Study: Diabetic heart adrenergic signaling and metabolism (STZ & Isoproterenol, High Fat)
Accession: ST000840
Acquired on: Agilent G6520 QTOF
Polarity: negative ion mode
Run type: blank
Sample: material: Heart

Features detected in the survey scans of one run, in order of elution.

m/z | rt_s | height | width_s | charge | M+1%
818.518 | 565 | 3.3e3 | 32 | - | -
576.708 | 565 | 1.9e3 | 14 | - | -
416.942 | 565 | 1.8e3 | 6 | - | -
804.548 | 565 | 1.7e3 | 14 | - | -
590.910 | 565 | 1.7e3 | 9 | - | -
880.464 | 565 | 1.6e3 | 14 | - | -
928.468 | 565 | 1.5e3 | 14 | - | -
189.034 | 565 | 1.4e3 | 13 | - | -
908.501 | 565 | 1.3e3 | 16 | - | -
282.880 | 566 | 4.7e3 | 110 | - | -
586.669 | 566 | 2.6e3 | 33 | - | -
636.641 | 566 | 2.3e3 | 11 | - | -
638.625 | 566 | 2.2e3 | 6 | - | -
624.688 | 566 | 1.9e3 | 13 | - | -
702.588 | 566 | 1.9e3 | 6 | - | -
684.643 | 566 | 1.8e3 | 10 | - | -
508.749 | 566 | 1.8e3 | 12 | - | -
662.687 | 566 | 1.7e3 | 9 | - | -
926.466 | 566 | 1.7e3 | 5 | - | -
342.906 | 566 | 1.6e3 | 27 | - | -
166.940 | 566 | 1.5e3 | 10 | - | -
205.005 | 567 | 3.4e3 | 57 | - | -
588.645 | 567 | 2.5e3 | 16 | - | -
398.874 | 567 | 2.4e3 | 63 | - | -
368.862 | 567 | 2.2e3 | 64 | - | -
286.869 | 567 | 2.1e3 | 69 | - | -
568.857 | 567 | 1.9e3 | 6 | - | -
426.829 | 567 | 1.8e3 | 27 | - | -
758.546 | 567 | 1.7e3 | 11 | - | -
902.502 | 567 | 1.6e3 | 12 | - | -
904.501 | 567 | 1.4e3 | 7 | - | -
482.785 | 567 | 1.4e3 | 20 | - | -
340.837 | 568 | 3.3e3 | 82 | - | -
226.912 | 568 | 3.1e3 | 52 | - | -
174.078 | 568 | 2.3e3 | 102 | - | -
844.542 | 568 | 1.7e3 | 6 | - | -
448.870 | 568 | 1.6e3 | 18 | - | -
590.734 | 568 | 1.6e3 | 14 | - | -
400.862 | 568 | 1.6e3 | 16 | - | -
404.786 | 568 | 1.5e3 | 45 | - | -
750.586 | 568 | 1.5e3 | 9 | - | -
908.475 | 568 | 1.5e3 | 11 | - | -
396.797 | 568 | 1.4e3 | 39 | - | -
976.435 | 568 | 1.4e3 | 8 | - | -
392.899 | 569 | 2.0e3 | 10 | - | -
808.537 | 569 | 1.8e3 | 13 | - | -
686.613 | 569 | 1.7e3 | 17 | - | -
470.735 | 569 | 1.5e3 | 10 | - | -
516.770 | 569 | 1.4e3 | 18 | - | -
298.912 | 570 | 3.2e3 | 32 | - | -
378.897 | 570 | 2.8e3 | 15 | - | -
274.867 | 570 | 2.7e3 | 84 | - | -
876.472 | 570 | 1.8e3 | 10 | - | -
614.704 | 570 | 1.8e3 | 10 | - | -
436.845 | 570 | 1.8e3 | 9 | - | -
756.536 | 570 | 1.5e3 | 13 | - | -
316.874 | 571 | 2.7e3 | 89 | - | -
530.668 | 571 | 2.4e3 | 18 | - | -
588.738 | 571 | 1.7e3 | 16 | - | -
274.909 | 571 | 1.6e3 | 33 | - | -
742.583 | 571 | 1.6e3 | 13 | - | -
610.703 | 571 | 1.5e3 | 15 | - | -
608.714 | 571 | 1.5e3 | 11 | - | -
424.722 | 571 | 1.4e3 | 9 | - | -
636.627 | 572 | 2.9e3 | 15 | - | -
646.618 | 572 | 2.2e3 | 17 | - | -
450.866 | 572 | 1.8e3 | 14 | - | -
518.767 | 572 | 1.7e3 | 21 | - | -
936.418 | 572 | 1.6e3 | 12 | - | -
862.485 | 572 | 1.6e3 | 4 | - | -
642.625 | 572 | 1.6e3 | 17 | - | -
552.749 | 572 | 1.6e3 | 23 | - | -
338.839 | 573 | 3.5e3 | 83 | - | -
462.745 | 573 | 2.1e3 | 62 | - | -
876.461 | 573 | 1.8e3 | 14 | - | -
816.517 | 573 | 1.8e3 | 5 | - | -
462.908 | 573 | 1.7e3 | 8 | - | -
568.703 | 573 | 1.7e3 | 22 | - | -
806.525 | 573 | 1.6e3 | 10 | - | -
270.962 | 574 | 4.9e3 | 21 | - | -
272.869 | 574 | 2.8e3 | 83 | - | -
702.579 | 574 | 2.1e3 | 17 | - | -
342.831 | 574 | 2.1e3 | 34 | - | -
706.554 | 574 | 2.1e3 | 18 | - | -
496.795 | 574 | 1.7e3 | 23 | - | -
696.586 | 574 | 1.7e3 | 15 | - | -
614.696 | 574 | 1.7e3 | 10 | - | -
802.530 | 574 | 1.7e3 | 6 | - | -
602.760 | 574 | 1.6e3 | 11 | - | -
370.851 | 574 | 1.5e3 | 22 | - | -
480.866 | 574 | 1.5e3 | 7 | - | -
794.534 | 574 | 1.3e3 | 8 | - | -
540.661 | 575 | 3.7e3 | 29 | - | -
520.703 | 575 | 2.6e3 | 59 | - | -
460.746 | 575 | 2.0e3 | 66 | - | -
878.450 | 575 | 1.9e3 | 8 | - | -
752.556 | 575 | 1.7e3 | 7 | - | -
814.495 | 575 | 1.7e3 | 10 | - | -
588.633 | 576 | 3.1e3 | 14 | - | -
578.658 | 576 | 2.7e3 | 32 | - | -
